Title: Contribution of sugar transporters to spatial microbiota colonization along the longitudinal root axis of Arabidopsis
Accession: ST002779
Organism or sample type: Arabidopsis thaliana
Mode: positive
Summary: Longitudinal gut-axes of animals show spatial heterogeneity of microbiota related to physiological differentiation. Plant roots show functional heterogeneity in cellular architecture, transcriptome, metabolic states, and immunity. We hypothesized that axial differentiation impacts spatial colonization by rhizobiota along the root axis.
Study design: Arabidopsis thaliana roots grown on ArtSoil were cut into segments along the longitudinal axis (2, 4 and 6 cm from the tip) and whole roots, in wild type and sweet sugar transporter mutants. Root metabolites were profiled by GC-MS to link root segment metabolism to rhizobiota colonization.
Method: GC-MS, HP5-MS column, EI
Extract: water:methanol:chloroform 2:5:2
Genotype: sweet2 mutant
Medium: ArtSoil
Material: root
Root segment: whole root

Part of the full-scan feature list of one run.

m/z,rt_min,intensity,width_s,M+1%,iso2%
143.1,13.04,1.3e4,1,16,27
117.0,13.04,1.2e4,2,-,-
131.0,13.04,1.1e4,2,-,-
161.0,13.04,9.8e3,1,15,27
101.0,13.04,7.5e3,2,-,-
171.0,13.04,7.3e3,2,-,-
155.0,13.04,6.9e3,2,-,-
142.1,13.04,6.7e3,2,-,-
116.0,13.04,6.4e3,2,-,-
244.1,13.04,5.6e3,2,-,-
245.1,13.04,5.3e3,2,27,21
81.0,13.04,5.0e3,2,-,-
115.0,13.04,4.1e3,3,-,-
113.0,13.04,3.8e3,2,-,-
273.1,13.04,3.6e3,2,-,-
177.0,13.04,3.5e3,2,-,-
231.1,13.04,3.5e3,2,-,-
332.1,13.04,3.5e3,2,-,-
169.0,13.04,3.1e3,2,-,-
199.0,13.04,2.6e3,2,-,-
99.0,13.04,2.6e3,2,-,-
119.0,13.04,2.6e3,2,-,-
170.0,13.04,2.6e3,2,-,-
132.0,13.04,2.5e3,2,-,-
215.0,13.04,2.5e3,2,-,-
317.1,13.04,5.9e3,1,34,-
157.0,13.04,4.4e3,3,-,-
203.1,13.04,3.7e3,2,-,-
183.0,13.04,2.8e3,2,-,-
159.0,13.04,2.7e3,2,-,-
305.1,13.04,2.6e3,2,-,-
128.1,13.05,6.1e3,2,-,-
362.1,13.05,2.4e3,2,-,-
242.2,13.06,9.0e3,2,-,-
70.0,13.06,3.2e3,3,-,-
207.0,13.08,9.5e3,2,24,13
295.1,13.08,9.3e3,2,32,19
281.0,13.08,7.2e3,2,28,23
369.1,13.08,3.9e3,2,-,-
341.0,13.08,3.8e3,2,34,-
319.1,13.08,2.7e3,2,-,-
217.1,13.09,9.4e3,2,-,-
191.1,13.09,6.3e3,2,24,-
173.1,13.09,2.9e3,2,-,-
269.1,13.09,2.5e3,2,-,-
197.1,13.13,3.8e3,6,-,-
416.2,13.18,4.3e3,2,-,-
417.1,13.18,2.2e3,2,-,-
299.1,13.22,4.2e3,2,29,-
158.0,13.25,6.1e3,2,-,-
202.1,13.25,4.6e3,2,-,-
135.0,13.25,3.2e3,3,-,-
86.0,13.25,2.5e3,4,-,-
216.1,13.25,2.0e4,1,-,-
190.1,13.25,1.7e4,2,-,-
126.1,13.25,1.6e4,2,-,-
344.1,13.25,1.1e4,2,-,-
72.1,13.25,8.5e3,2,-,-
139.0,13.25,7.8e3,2,-,-
345.2,13.25,7.1e3,2,-,-
230.1,13.25,7.1e3,2,-,-
304.1,13.25,7.1e3,2,-,-
329.1,13.25,6.7e3,2,-,-
115.0,13.25,6.4e3,3,-,-
114.0,13.25,6.1e3,2,-,-
132.0,13.25,5.3e3,2,-,-
200.1,13.25,5.2e3,2,-,-
231.1,13.25,3.4e3,2,-,-
255.1,13.25,3.2e3,2,-,-
260.1,13.25,3.2e3,2,-,-
84.0,13.25,3.1e3,3,-,-
215.1,13.25,2.9e3,2,-,-
112.0,13.25,2.9e3,2,-,-
173.0,13.25,2.7e3,3,-,-
141.0,13.25,2.4e3,3,-,-
243.1,13.26,2.0e4,2,-,-
131.0,13.26,2.0e4,3,-,-
157.0,13.26,1.8e4,2,-,-
100.0,13.26,1.4e4,3,-,-
188.1,13.26,1.3e4,2,-,-
211.1,13.26,8.0e3,2,-,-
113.0,13.26,7.9e3,2,-,-
306.1,13.26,7.4e3,2,-,-
245.1,13.26,7.1e3,2,-,-
143.0,13.26,6.9e3,3,-,-
422.2,13.26,6.9e3,2,36,20
301.2,13.26,5.5e3,2,-,-
145.0,13.26,5.5e3,2,-,-
419.2,13.26,4.8e3,2,39,25
159.0,13.26,4.4e3,2,-,-
346.1,13.26,3.9e3,1,-,-
214.1,13.26,3.9e3,2,-,-
434.3,13.26,3.9e3,2,39,23
163.0,13.26,3.7e3,2,-,-
201.0,13.26,3.3e3,2,-,-
330.1,13.26,2.9e3,2,-,-
212.1,13.26,2.5e3,2,-,-
331.1,13.26,2.5e3,2,-,-
222.0,13.26,2.4e3,2,-,-
288.1,13.26,2.3e3,2,-,-
347.1,13.26,2.2e3,2,32,-
277.1,13.26,2.1e4,2,32,18
332.2,13.26,1.9e4,2,-,-
116.0,13.26,1.4e4,2,-,-
172.0,13.26,1.1e4,3,-,-
118.0,13.26,1.1e4,3,-,-
333.1,13.26,7.9e3,2,-,-
291.1,13.26,6.8e3,2,-,-
244.1,13.26,6.5e3,2,-,-
305.1,13.26,6.1e3,2,-,-
153.0,13.26,6.0e3,3,-,-
175.0,13.26,5.9e3,3,-,-
334.1,13.26,4.1e3,2,24,9
140.0,13.26,4.0e3,2,-,-
119.0,13.26,4.0e3,3,-,-
144.0,13.26,3.3e3,3,-,-
177.0,13.26,3.1e3,2,-,-
271.1,13.26,2.8e3,2,-,-
395.2,13.26,2.8e3,2,36,-
246.1,13.26,2.6e3,2,-,-
292.1,13.26,2.6e3,2,-,-
61.0,13.26,2.3e3,3,-,-
91.0,13.26,6.2e3,3,-,-
99.0,13.26,4.0e3,2,-,-
161.0,13.26,3.8e3,2,-,-
64.0,13.26,3.4e3,2,-,-
170.0,13.26,3.2e3,3,-,-
62.0,13.26,2.7e3,2,-,-
102.0,13.27,2.0e4,2,-,-
154.1,13.27,1.7e4,2,-,-
89.0,13.27,1.3e4,2,-,-
76.0,13.27,1.2e4,3,-,-
185.1,13.27,7.5e3,2,-,-
160.0,13.27,6.9e3,3,-,-
93.0,13.27,6.8e3,2,7,-
63.0,13.27,5.8e3,2,-,-
142.0,13.27,5.6e3,3,-,-
88.0,13.27,4.7e3,2,-,-
87.0,13.27,3.7e3,3,-,-
90.0,13.27,3.5e3,3,-,-
78.0,13.27,8.8e3,19,-,-
174.1,13.28,1.3e4,2,-,-
271.2,13.37,2.9e3,2,-,-
295.1,13.38,7.3e3,2,34,14
305.1,13.39,3.3e3,2,-,-
189.0,13.41,2.6e3,3,-,-
205.1,13.42,1.2e4,2,24,-
217.0,13.42,9.7e3,3,-,-
394.1,13.42,3.7e3,2,-,-
116.0,13.43,1.2e4,2,-,-
161.1,13.43,4.6e3,2,17,-
101.0,13.43,4.2e3,3,-,-
267.0,13.46,2.4e3,2,-,-
297.0,13.46,2.8e3,2,28,-
259.1,13.49,1.0e4,2,24,14
349.1,13.49,8.5e3,3,30,16
341.1,13.51,1.1e4,2,31,-
187.0,13.51,6.3e3,2,-,-
198.0,13.51,2.3e3,2,-,-
319.1,13.52,1.6e4,2,34,17
334.1,13.52,1.5e4,2,-,-
294.1,13.52,5.5e3,2,25,10
322.1,13.52,3.6e3,3,-,-
307.1,13.52,1.8e4,2,28,14
293.1,13.52,1.3e4,2,-,-
335.1,13.52,7.8e3,2,24,9
305.1,13.52,7.3e3,2,-,-
393.2,13.52,6.9e3,2,-,-
306.1,13.52,4.9e3,2,-,-
277.1,13.52,4.6e3,2,-,-
394.2,13.52,1.7e4,2,-,-
395.2,13.52,7.5e3,2,-,-
511.2,13.52,4.2e3,2,52,-
396.1,13.52,4.0e3,2,30,9
421.1,13.52,2.9e3,2,38,-
266.0,13.52,3.2e3,2,-,-
208.0,13.52,2.7e3,2,-,-
445.2,13.53,1.1e4,1,32,21
387.2,13.53,6.5e3,1,34,-
256.0,13.53,5.4e3,2,-,-
373.1,13.53,3.7e3,2,38,23
225.0,13.53,3.2e3,2,-,-
315.1,13.53,1.5e4,2,30,-
370.1,13.53,1.0e4,1,27,17
211.0,13.53,1.0e4,3,-,-
328.1,13.53,3.8e3,2,-,-
314.0,13.53,3.2e3,2,-,-
285.0,13.53,2.9e3,2,33,-
389.1,13.53,2.8e3,2,35,15
276.1,13.56,2.4e3,2,-,-
272.1,13.56,1.8e4,2,-,-
146.1,13.56,1.7e4,2,-,-
83.1,13.56,1.6e4,2,-,-
140.0,13.56,1.6e4,2,-,-
173.1,13.56,1.4e4,2,-,-
172.0,13.56,1.4e4,2,-,-
144.1,13.56,1.3e4,2,-,-
84.0,13.56,1.2e4,2,-,-
112.0,13.56,1.2e4,2,-,-
174.1,13.56,8.4e3,2,-,-
